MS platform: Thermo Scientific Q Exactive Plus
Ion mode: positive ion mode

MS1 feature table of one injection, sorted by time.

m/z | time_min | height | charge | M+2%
753.470 | 9.67 | 1.6e6 | 2 | -
554.327 | 9.67 | 1.3e6 | 2 | -
695.348 | 9.67 | 5.6e5 | 1 | -
744.957 | 9.67 | 5.4e5 | 2 | -
545.813 | 9.67 | 4.9e5 | 2 | -
498.309 | 9.69 | 3.7e6 | 3 | -
486.958 | 9.69 | 1.5e6 | 3 | -
492.634 | 9.69 | 1.4e6 | 3 | -
481.283 | 9.69 | 1.1e6 | 3 | -
538.337 | 9.69 | 1.0e6 | 1 | -
738.447 | 9.69 | 5.7e5 | 2 | -
388.160 | 9.69 | 4.6e5 | - | -
129.091 | 9.69 | 4.4e5 | - | -
407.243 | 9.70 | 6.7e5 | 2 | -
488.294 | 9.71 | 7.9e5 | 3 | -
495.630 | 9.71 | 5.9e5 | - | -
343.191 | 9.73 | 4.7e5 | 2 | -
582.850 | 9.74 | 2.3e6 | 2 | -
574.337 | 9.74 | 1.4e6 | 2 | -
775.484 | 9.74 | 1.2e6 | 2 | -
512.985 | 9.77 | 3.9e6 | 3 | -
501.634 | 9.77 | 1.4e6 | 3 | -
507.310 | 9.77 | 1.4e6 | 3 | -
576.340 | 9.77 | 1.3e6 | 2 | -
495.959 | 9.77 | 1.1e6 | 3 | -
502.969 | 9.77 | 7.8e5 | 3 | -
760.460 | 9.77 | 6.4e5 | 2 | -
309.087 | 9.77 | 4.7e5 | - | -
510.306 | 9.78 | 5.0e5 | - | -
756.400 | 9.80 | 3.3e6 | 1 | 11
739.373 | 9.80 | 4.6e5 | 1 | -
520.649 | 9.81 | 4.0e6 | 3 | -
797.496 | 9.81 | 1.1e6 | 2 | -
429.256 | 9.82 | 9.2e5 | 2 | -
527.660 | 9.84 | 3.7e6 | 3 | -
604.863 | 9.84 | 2.2e6 | 2 | -
521.985 | 9.84 | 1.6e6 | 3 | -
516.309 | 9.84 | 1.5e6 | 3 | -
510.634 | 9.84 | 1.3e6 | 3 | -
596.350 | 9.84 | 1.3e6 | 2 | -
517.644 | 9.84 | 7.8e5 | 3 | -
432.186 | 9.85 | 6.4e5 | 1 | -
598.353 | 9.86 | 1.4e6 | 2 | -
524.981 | 9.86 | 4.4e5 | - | -
535.324 | 9.88 | 4.0e6 | 3 | -
365.204 | 9.88 | 8.2e5 | 2 | -
819.509 | 9.88 | 7.1e5 | 2 | -
426.194 | 9.88 | 5.2e5 | 1 | -
542.335 | 9.90 | 3.4e6 | 3 | -
530.984 | 9.90 | 1.2e6 | 3 | -
442.316 | 9.90 | 1.1e6 | 1 | -
525.310 | 9.90 | 9.5e5 | 3 | -
371.258 | 9.90 | 6.3e5 | 1 | -
389.268 | 9.90 | 6.3e5 | - | -
800.426 | 9.92 | 2.9e6 | 1 | 11
536.660 | 9.92 | 1.4e6 | 3 | -
429.604 | 9.92 | 1.1e6 | 3 | -
539.656 | 9.92 | 4.7e5 | - | -
635.389 | 9.93 | 4.0e6 | 2 | -
626.876 | 9.93 | 1.5e6 | 2 | -
532.319 | 9.93 | 7.9e5 | 3 | -
618.363 | 9.93 | 7.7e5 | 2 | -
373.273 | 9.93 | 6.0e5 | 1 | -
588.373 | 9.93 | 5.2e5 | - | -
555.676 | 9.94 | 4.6e6 | 3 | -
561.351 | 9.94 | 4.4e6 | 3 | -
550.000 | 9.94 | 3.7e6 | 3 | -
451.269 | 9.94 | 9.1e5 | 2 | -
293.196 | 9.94 | 6.2e5 | 1 | -
841.522 | 9.94 | 6.0e5 | 2 | -
243.111 | 9.96 | 1.2e6 | 2 | -
620.366 | 9.96 | 1.0e6 | 2 | -
292.174 | 9.96 | 6.1e5 | 2 | -
557.011 | 9.97 | 3.3e6 | 3 | -
551.335 | 9.97 | 1.5e6 | 3 | -
539.985 | 9.97 | 1.1e6 | 3 | -
546.353 | 9.97 | 7.6e5 | - | -
545.660 | 9.98 | 1.4e6 | 3 | -
554.332 | 9.98 | 4.6e5 | - | -
387.217 | 10.00 | 1.0e6 | 2 | -
476.212 | 10.00 | 8.2e5 | 1 | -
546.995 | 10.00 | 8.1e5 | 3 | -
407.279 | 10.00 | 4.7e5 | 1 | -
576.026 | 10.01 | 4.0e6 | 3 | -
570.351 | 10.01 | 3.6e6 | 3 | -
657.402 | 10.01 | 2.9e6 | 2 | -
444.280 | 10.01 | 2.7e6 | 3 | -
564.675 | 10.01 | 2.6e6 | 3 | -
648.889 | 10.01 | 1.0e6 | 2 | -
438.604 | 10.01 | 7.9e5 | 3 | -
863.536 | 10.01 | 6.7e5 | 2 | -
640.376 | 10.01 | 6.0e5 | 2 | -
432.929 | 10.01 | 5.7e5 | 3 | -
423.758 | 10.01 | 5.2e5 | 2 | -
428.015 | 10.01 | 5.1e5 | 2 | -
428.266 | 10.01 | 4.4e5 | - | -
844.452 | 10.02 | 2.2e6 | 1 | 14
431.243 | 10.02 | 2.1e6 | 2 | -
422.730 | 10.02 | 1.1e6 | 2 | -
414.217 | 10.02 | 8.1e5 | 2 | -
571.686 | 10.04 | 3.3e6 | 3 | -
560.336 | 10.04 | 1.3e6 | 3 | -
566.011 | 10.04 | 1.3e6 | 3 | -
554.661 | 10.04 | 1.0e6 | 3 | -
642.379 | 10.04 | 9.7e5 | 2 | -
244.118 | 10.04 | 8.3e5 | 2 | -
537.389 | 10.05 | 1.5e6 | 1 | -
585.026 | 10.06 | 3.5e6 | 3 | -
590.702 | 10.06 | 3.3e6 | 3 | -
579.351 | 10.06 | 2.8e6 | 3 | -
452.042 | 10.06 | 1.1e6 | - | -
434.765 | 10.06 | 9.8e5 | 2 | -
439.273 | 10.06 | 9.5e5 | - | -
439.022 | 10.06 | 9.4e5 | 2 | -
473.283 | 10.06 | 8.7e5 | 2 | -
451.792 | 10.06 | 8.7e5 | 2 | -
435.016 | 10.06 | 8.2e5 | - | -
561.670 | 10.06 | 7.4e5 | 3 | -
443.278 | 10.06 | 7.0e5 | 2 | -
443.529 | 10.06 | 6.0e5 | - | -
447.535 | 10.06 | 4.8e5 | 2 | -
447.786 | 10.06 | 4.6e5 | - | -
885.549 | 10.06 | 4.4e5 | 2 | -
442.316 | 10.08 | 9.5e5 | 1 | -
353.247 | 10.08 | 5.5e5 | - | -
458.955 | 10.09 | 3.8e6 | 3 | -
679.415 | 10.09 | 2.1e6 | 2 | -
384.295 | 10.09 | 2.1e6 | 1 | 3
367.269 | 10.09 | 1.3e6 | 1 | -
453.280 | 10.09 | 1.0e6 | 3 | -
670.902 | 10.09 | 9.3e5 | 2 | -
447.604 | 10.09 | 6.7e5 | 3 | -
662.389 | 10.09 | 5.7e5 | 2 | -
586.362 | 10.10 | 3.0e6 | 3 | -
580.686 | 10.10 | 1.3e6 | 3 | -
575.011 | 10.10 | 1.1e6 | 3 | -
569.336 | 10.10 | 8.0e5 | 3 | -
409.230 | 10.12 | 1.3e6 | 2 | -
664.392 | 10.12 | 8.1e5 | 2 | -
576.345 | 10.12 | 7.5e5 | 3 | -
400.717 | 10.12 | 5.2e5 | 2 | -
448.940 | 10.12 | 4.9e5 | 3 | -
605.377 | 10.13 | 3.3e6 | 3 | -
391.284 | 10.13 | 3.2e6 | 1 | -
355.263 | 10.13 | 3.0e6 | 1 | -
599.702 | 10.13 | 2.9e6 | 3 | -
594.026 | 10.13 | 2.4e6 | 3 | -
444.743 | 10.13 | 2.3e6 | 2 | -
462.798 | 10.13 | 1.8e6 | 2 | -
463.049 | 10.13 | 1.6e6 | - | -
888.479 | 10.13 | 1.4e6 | 1 | 14
631.275 | 10.13 | 1.3e6 | 1 | -
450.028 | 10.13 | 1.2e6 | 2 | -
436.230 | 10.13 | 1.2e6 | 2 | -
450.279 | 10.13 | 1.1e6 | - | -
454.285 | 10.13 | 1.1e6 | 2 | -
445.772 | 10.13 | 1.1e6 | 2 | -
458.542 | 10.13 | 1.0e6 | 2 | -
446.023 | 10.13 | 9.9e5 | 2 | -
454.536 | 10.13 | 9.8e5 | 1 | -
458.792 | 10.13 | 8.9e5 | - | -
520.238 | 10.14 | 7.7e5 | 1 | -
473.631 | 10.16 | 4.1e6 | 3 | -
601.037 | 10.16 | 2.9e6 | 3 | -
701.429 | 10.16 | 1.6e6 | 2 | -
467.955 | 10.16 | 1.3e6 | 3 | -
589.686 | 10.16 | 1.1e6 | 3 | -
595.362 | 10.16 | 1.0e6 | 3 | -
462.279 | 10.16 | 8.4e5 | 3 | -
584.012 | 10.16 | 7.1e5 | 3 | -
591.021 | 10.16 | 6.6e5 | 3 | -
692.915 | 10.16 | 6.6e5 | 2 | -
456.604 | 10.16 | 6.5e5 | 3 | -
495.296 | 10.17 | 8.1e5 | 2 | -
474.056 | 10.18 | 4.5e6 | - | -
620.053 | 10.18 | 2.4e6 | 3 | -
614.377 | 10.18 | 2.0e6 | 3 | -
608.702 | 10.18 | 1.6e6 | 3 | -
461.035 | 10.18 | 1.5e6 | 2 | -
461.286 | 10.18 | 1.5e6 | - | -
469.799 | 10.18 | 1.4e6 | - | -
469.548 | 10.18 | 1.3e6 | 2 | -
456.778 | 10.18 | 1.3e6 | 2 | -
465.542 | 10.18 | 1.3e6 | - | -
457.029 | 10.18 | 1.3e6 | 1 | -
465.292 | 10.18 | 1.1e6 | 2 | -
474.557 | 10.18 | 8.6e5 | - | -
929.575 | 10.18 | 4.8e5 | 2 | -
347.076 | 10.20 | 2.4e6 | 1 | -
256.146 | 10.20 | 2.0e6 | 2 | -
463.615 | 10.20 | 6.3e5 | 3 | -
686.405 | 10.20 | 4.9e5 | 2 | -
565.395 | 10.20 | 4.9e5 | - | -
331.227 | 10.20 | 4.7e5 | - | -
615.713 | 10.21 | 2.5e6 | 3 | -
604.362 | 10.21 | 7.7e5 | 3 | -
466.756 | 10.22 | 2.8e6 | 2 | -
431.244 | 10.22 | 1.4e6 | 2 | -
458.243 | 10.22 | 1.3e6 | 2 | -
610.037 | 10.22 | 9.1e5 | 3 | -
932.505 | 10.22 | 7.6e5 | 1 | -
466.293 | 10.22 | 6.7e5 | 2 | -
598.687 | 10.22 | 6.1e5 | 3 | -
422.730 | 10.22 | 5.7e5 | 2 | -
466.544 | 10.22 | 5.5e5 | - | -
488.306 | 10.24 | 4.2e6 | 3 | -
640.403 | 10.24 | 3.9e6 | 3 | -
629.052 | 10.24 | 1.6e6 | 3 | -
480.555 | 10.24 | 1.6e6 | 2 | -
472.042 | 10.24 | 1.6e6 | 2 | -
634.728 | 10.24 | 1.6e6 | 3 | -
472.293 | 10.24 | 1.5e6 | - | -
467.785 | 10.24 | 1.5e6 | - | -
476.549 | 10.24 | 1.5e6 | 1 | -
480.805 | 10.24 | 1.4e6 | - | -
468.036 | 10.24 | 1.4e6 | - | -
476.298 | 10.24 | 1.4e6 | 2 | -
482.631 | 10.24 | 1.3e6 | 3 | -
623.377 | 10.24 | 1.2e6 | 3 | -
485.563 | 10.24 | 1.1e6 | - | -
723.442 | 10.24 | 1.1e6 | 2 | -
476.955 | 10.24 | 9.0e5 | - | -
119.085 | 10.24 | 8.2e5 | - | -
605.696 | 10.24 | 6.3e5 | 3 | -
471.280 | 10.24 | 6.2e5 | 3 | -
376.233 | 10.24 | 4.6e5 | - | -
243.111 | 10.26 | 3.4e6 | 2 | -
630.388 | 10.26 | 2.0e6 | 3 | -
234.597 | 10.26 | 1.3e6 | 2 | -
477.301 | 10.26 | 8.0e5 | 2 | -
517.309 | 10.26 | 7.7e5 | 2 | -
503.224 | 10.26 | 5.5e5 | - | -
460.246 | 10.26 | 5.4e5 | 2 | -
478.290 | 10.28 | 8.8e5 | 3 | -
624.713 | 10.28 | 8.0e5 | 3 | -
619.037 | 10.28 | 6.9e5 | 3 | -
613.363 | 10.28 | 5.0e5 | 3 | -
655.079 | 10.29 | 2.7e6 | 3 | -
483.048 | 10.29 | 2.1e6 | 2 | -
483.299 | 10.29 | 1.7e6 | - | -
487.305 | 10.29 | 1.7e6 | 2 | -
491.812 | 10.29 | 1.7e6 | - | -
491.561 | 10.29 | 1.6e6 | 2 | -
478.791 | 10.29 | 1.6e6 | 2 | -
487.555 | 10.29 | 1.5e6 | - | -
479.042 | 10.29 | 1.5e6 | 2 | -
496.570 | 10.29 | 1.3e6 | - | -
649.403 | 10.29 | 1.2e6 | 3 | -
643.728 | 10.29 | 1.1e6 | 3 | -
638.052 | 10.29 | 1.0e6 | 3 | -
564.265 | 10.29 | 6.6e5 | 1 | -
620.372 | 10.29 | 5.3e5 | 3 | -
502.981 | 10.30 | 3.9e6 | 3 | -
497.305 | 10.30 | 1.4e6 | 3 | -
491.630 | 10.30 | 1.2e6 | 3 | -
485.955 | 10.30 | 6.7e5 | 3 | -
745.455 | 10.30 | 6.6e5 | 2 | -
488.769 | 10.32 | 2.5e6 | 2 | -
645.063 | 10.32 | 1.3e6 | 3 | -
480.256 | 10.32 | 1.2e6 | 2 | -
373.273 | 10.32 | 5.4e5 | 1 | -
453.256 | 10.33 | 1.5e6 | 2 | -
488.557 | 10.33 | 1.3e6 | - | -
488.807 | 10.33 | 8.1e5 | - | -
444.743 | 10.33 | 6.9e5 | 2 | -
490.550 | 10.33 | 5.7e5 | - | -
633.712 | 10.33 | 5.2e5 | 3 | -
639.388 | 10.33 | 4.9e5 | 3 | -
628.038 | 10.33 | 4.7e5 | 3 | -
490.048 | 10.34 | 2.2e6 | - | -
489.798 | 10.34 | 2.2e6 | 2 | -
669.754 | 10.34 | 2.2e6 | 3 | -
502.567 | 10.34 | 2.0e6 | 2 | -
502.818 | 10.34 | 2.0e6 | - | -
498.562 | 10.34 | 2.0e6 | - | -
498.311 | 10.34 | 2.0e6 | 2 | -
494.305 | 10.34 | 2.0e6 | 1 | -
494.054 | 10.34 | 1.9e6 | 2 | -
507.576 | 10.34 | 1.3e6 | - | -
658.403 | 10.34 | 1.1e6 | 3 | -
664.079 | 10.34 | 1.0e6 | 3 | -
492.966 | 10.34 | 9.5e5 | 3 | -
652.727 | 10.34 | 8.2e5 | 3 | -
382.280 | 10.34 | 6.2e5 | 1 | -
494.807 | 10.34 | 4.8e5 | 2 | -
539.321 | 10.36 | 9.1e5 | 2 | -
482.259 | 10.36 | 6.5e5 | 2 | -
635.047 | 10.36 | 5.0e5 | 3 | -
517.656 | 10.37 | 4.0e6 | 3 | -
511.981 | 10.37 | 1.5e6 | 1 | -
499.313 | 10.37 | 1.5e6 | 2 | -
499.563 | 10.37 | 1.4e6 | - | -
659.739 | 10.37 | 1.1e6 | 3 | -
506.305 | 10.37 | 1.0e6 | 3 | -
500.630 | 10.37 | 8.9e5 | 3 | -
767.468 | 10.37 | 5.7e5 | 2 | -
486.543 | 10.37 | 5.5e5 | 2 | -
482.286 | 10.37 | 5.1e5 | 2 | -
512.650 | 10.37 | 5.1e5 | - | -
486.794 | 10.37 | 4.8e5 | 2 | -
654.063 | 10.37 | 4.3e5 | 3 | -
505.312 | 10.39 | 2.0e6 | - | -
509.568 | 10.39 | 1.9e6 | - | -
509.318 | 10.39 | 1.9e6 | 2 | -
513.825 | 10.39 | 1.9e6 | - | -
501.055 | 10.39 | 1.8e6 | - | -
500.804 | 10.39 | 1.7e6 | 2 | -
684.429 | 10.39 | 1.5e6 | 3 | -
518.583 | 10.39 | 1.4e6 | - | -
678.754 | 10.39 | 7.5e5 | 3 | -
295.118 | 10.39 | 7.1e5 | - | -
514.327 | 10.39 | 5.6e5 | - | -
495.056 | 10.39 | 5.5e5 | 2 | -
518.834 | 10.39 | 4.8e5 | - | -
501.557 | 10.39 | 4.8e5 | - | -
491.050 | 10.39 | 4.6e5 | 1 | -
482.537 | 10.39 | 4.5e5 | - | -
490.800 | 10.39 | 4.4e5 | 2 | -
510.782 | 10.40 | 2.3e6 | 2 | -
513.574 | 10.40 | 2.2e6 | 2 | -
505.061 | 10.40 | 2.1e6 | 2 | -
502.269 | 10.40 | 1.0e6 | 2 | -
673.079 | 10.40 | 7.7e5 | 3 | -
510.070 | 10.40 | 5.8e5 | - | -
274.144 | 10.40 | 5.4e5 | - | -
505.813 | 10.40 | 5.2e5 | - | -
667.403 | 10.40 | 5.2e5 | 3 | -
302.232 | 10.41 | 1.3e6 | 1 | -
507.641 | 10.41 | 9.8e5 | 3 | -
353.247 | 10.41 | 6.5e5 | 1 | -
532.332 | 10.43 | 3.9e6 | 3 | -
510.319 | 10.43 | 1.9e6 | 2 | -
510.570 | 10.43 | 1.7e6 | - | -
526.656 | 10.43 | 1.4e6 | 3 | -
520.981 | 10.43 | 1.1e6 | 1 | -
515.305 | 10.43 | 8.2e5 | 3 | -
674.414 | 10.43 | 8.2e5 | 3 | -
475.771 | 10.43 | 7.0e5 | - | -
506.063 | 10.43 | 6.6e5 | 2 | -
608.291 | 10.43 | 5.5e5 | 1 | -
493.293 | 10.43 | 5.4e5 | 2 | -
501.806 | 10.43 | 5.4e5 | 2 | -
497.801 | 10.43 | 5.2e5 | - | -
497.550 | 10.43 | 5.0e5 | 2 | -
493.543 | 10.43 | 4.7e5 | - | -
524.831 | 10.44 | 2.2e6 | - | -
520.324 | 10.44 | 2.2e6 | 2 | -
516.318 | 10.44 | 2.1e6 | - | -
511.811 | 10.44 | 2.0e6 | 2 | -
516.067 | 10.44 | 1.9e6 | 2 | -
512.062 | 10.44 | 1.9e6 | - | -
524.580 | 10.44 | 1.8e6 | 2 | -
520.575 | 10.44 | 1.7e6 | 2 | -
529.589 | 10.44 | 1.6e6 | - | -
699.105 | 10.44 | 1.3e6 | 3 | -
506.313 | 10.44 | 5.9e5 | - | -
516.820 | 10.44 | 5.8e5 | - | -
693.429 | 10.44 | 5.8e5 | 3 | -
525.333 | 10.44 | 5.5e5 | - | -
687.754 | 10.44 | 5.3e5 | 3 | -
502.057 | 10.44 | 5.1e5 | - | -
512.563 | 10.44 | 4.9e5 | - | -
420.259 | 10.44 | 4.4e5 | - | -
682.078 | 10.44 | 4.4e5 | 3 | -
504.273 | 10.45 | 8.4e5 | 2 | -
561.335 | 10.45 | 7.2e5 | 2 | -
689.090 | 10.47 | 6.0e5 | 3 | -
504.300 | 10.47 | 5.0e5 | 2 | -
527.325 | 10.48 | 2.3e6 | - | -
535.838 | 10.48 | 2.2e6 | - | -
535.587 | 10.48 | 2.2e6 | 2 | -
531.582 | 10.48 | 2.2e6 | - | -
527.074 | 10.48 | 2.0e6 | 2 | -
531.331 | 10.48 | 1.9e6 | 2 | -
532.795 | 10.48 | 1.9e6 | 2 | -
523.068 | 10.48 | 1.7e6 | - | -
521.577 | 10.48 | 1.7e6 | - | -
521.326 | 10.48 | 1.6e6 | 2 | -
540.596 | 10.48 | 1.5e6 | - | -
713.780 | 10.48 | 1.1e6 | 3 | -
524.282 | 10.48 | 9.7e5 | 2 | -
522.315 | 10.48 | 9.6e5 | 3 | -
513.064 | 10.48 | 7.0e5 | 1 | 31
508.556 | 10.48 | 6.4e5 | 2 | -
517.321 | 10.48 | 6.4e5 | - | -
512.813 | 10.48 | 6.4e5 | 2 | -
536.340 | 10.48 | 6.4e5 | - | -
508.807 | 10.48 | 5.9e5 | - | -
532.083 | 10.48 | 5.9e5 | - | -
527.826 | 10.48 | 5.8e5 | - | -
504.550 | 10.48 | 5.8e5 | - | -
523.570 | 10.48 | 5.5e5 | - | -
547.007 | 10.49 | 3.5e6 | 3 | -
522.817 | 10.49 | 1.8e6 | 2 | -
541.332 | 10.49 | 1.4e6 | 3 | -
535.656 | 10.49 | 1.3e6 | 3 | -
529.981 | 10.49 | 8.1e5 | 3 | -
609.328 | 10.49 | 4.5e5 | 1 | -
532.583 | 10.52 | 1.9e6 | - | -
532.834 | 10.52 | 1.1e6 | - | -
